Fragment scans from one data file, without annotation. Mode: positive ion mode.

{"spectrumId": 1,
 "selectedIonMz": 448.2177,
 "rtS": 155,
 "x": [448.217, 255.381, 107.032, 96.837, 91.422, 90.506, 74.181],
 "i": [81, 64, 57, 100, 55, 60, 55]}

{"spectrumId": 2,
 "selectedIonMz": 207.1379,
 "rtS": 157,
 "x": [207.138],
 "i": [100]}

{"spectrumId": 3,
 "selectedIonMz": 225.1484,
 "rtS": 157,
 "x": [225.148],
 "i": [100]}

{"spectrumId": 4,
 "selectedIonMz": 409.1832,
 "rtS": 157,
 "x": [409.183],
 "i": [100]}

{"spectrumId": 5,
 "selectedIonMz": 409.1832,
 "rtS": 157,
 "x": [409.183],
 "i": [100]}

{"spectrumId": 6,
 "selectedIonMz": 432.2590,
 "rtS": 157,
 "x": [432.259],
 "i": [100]}

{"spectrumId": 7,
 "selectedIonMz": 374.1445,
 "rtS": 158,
 "x": [374.144],
 "i": [100]}

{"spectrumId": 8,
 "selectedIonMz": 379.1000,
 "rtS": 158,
 "x": [379.100],
 "i": [100]}

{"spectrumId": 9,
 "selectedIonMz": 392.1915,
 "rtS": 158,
 "x": [392.192],
 "i": [100]}

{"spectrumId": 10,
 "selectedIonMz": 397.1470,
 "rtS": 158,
 "x": [397.147],
 "i": [100]}

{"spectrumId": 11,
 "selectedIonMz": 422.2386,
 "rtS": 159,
 "x": [422.239],
 "i": [100]}

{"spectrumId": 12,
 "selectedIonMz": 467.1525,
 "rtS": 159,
 "x": [467.153],
 "i": [100]}

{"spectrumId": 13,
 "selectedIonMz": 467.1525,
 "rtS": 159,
 "x": [467.152, 153.018, 152.114, 51.906],
 "i": [100, 37, 3, 6]}

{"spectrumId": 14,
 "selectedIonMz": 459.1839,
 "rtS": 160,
 "x": [459.184],
 "i": [100]}

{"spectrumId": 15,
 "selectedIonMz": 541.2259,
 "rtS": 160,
 "x": [541.226],
 "i": [100]}

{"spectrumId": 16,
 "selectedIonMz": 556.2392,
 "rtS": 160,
 "x": [556.239],
 "i": [100]}

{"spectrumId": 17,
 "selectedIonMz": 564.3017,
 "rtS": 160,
 "x": [564.302],
 "i": [100]}

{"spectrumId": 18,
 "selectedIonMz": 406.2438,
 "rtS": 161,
 "x": [406.244],
 "i": [100]}

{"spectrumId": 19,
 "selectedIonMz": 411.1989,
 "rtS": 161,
 "x": [411.199],
 "i": [100]}

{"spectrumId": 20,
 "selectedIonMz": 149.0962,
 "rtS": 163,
 "x": [149.096],
 "i": [100]}

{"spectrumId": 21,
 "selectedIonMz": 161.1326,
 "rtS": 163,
 "x": [161.133],
 "i": [100]}

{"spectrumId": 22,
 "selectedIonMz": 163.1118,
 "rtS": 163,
 "x": [163.112],
 "i": [100]}

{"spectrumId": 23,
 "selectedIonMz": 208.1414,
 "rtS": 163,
 "x": [208.141, 207.138],
 "i": [14, 100]}

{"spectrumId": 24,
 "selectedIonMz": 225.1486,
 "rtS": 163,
 "x": [225.149],
 "i": [100]}

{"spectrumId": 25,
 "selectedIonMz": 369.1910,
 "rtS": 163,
 "x": [369.191],
 "i": [100]}

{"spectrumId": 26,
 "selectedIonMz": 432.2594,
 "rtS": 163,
 "x": [432.259],
 "i": [100]}

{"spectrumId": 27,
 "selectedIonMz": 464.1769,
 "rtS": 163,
 "x": [464.177],
 "i": [100]}

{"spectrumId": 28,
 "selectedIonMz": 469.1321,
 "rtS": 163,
 "x": [469.132],
 "i": [100]}

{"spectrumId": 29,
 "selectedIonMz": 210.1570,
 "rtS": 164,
 "x": [210.157, 209.154],
 "i": [14, 100]}

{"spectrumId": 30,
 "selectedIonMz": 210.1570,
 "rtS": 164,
 "x": [210.157, 192.147, 168.146, 154.945, 152.140, 152.115, 83.050, 51.043],
 "i": [94, 60, 100, 57, 52, 73, 62, 53]}

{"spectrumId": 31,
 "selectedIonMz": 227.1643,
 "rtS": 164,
 "x": [227.164],
 "i": [100]}

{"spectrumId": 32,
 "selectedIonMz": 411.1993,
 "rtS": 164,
 "x": [411.199],
 "i": [100]}

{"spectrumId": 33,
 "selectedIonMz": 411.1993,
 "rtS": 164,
 "x": [411.199, 96.836],
 "i": [100, 1]}

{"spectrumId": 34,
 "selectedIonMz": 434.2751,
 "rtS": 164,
 "x": [434.275],
 "i": [100]}

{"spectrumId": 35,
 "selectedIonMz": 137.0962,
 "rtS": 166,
 "x": [137.096, 133.101],
 "i": [100, 3]}

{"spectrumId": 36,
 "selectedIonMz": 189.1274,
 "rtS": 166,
 "x": [189.127],
 "i": [100]}

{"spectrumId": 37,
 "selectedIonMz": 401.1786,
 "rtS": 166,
 "x": [401.178],
 "i": [100]}

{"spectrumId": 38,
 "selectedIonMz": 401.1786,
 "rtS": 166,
 "x": [401.179, 296.856, 239.126, 96.836],
 "i": [100, 1, 4, 2]}

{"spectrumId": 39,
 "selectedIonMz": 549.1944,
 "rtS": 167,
 "x": [549.194],
 "i": [100]}

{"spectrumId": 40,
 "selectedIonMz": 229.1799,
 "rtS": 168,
 "x": [229.180],
 "i": [100]}
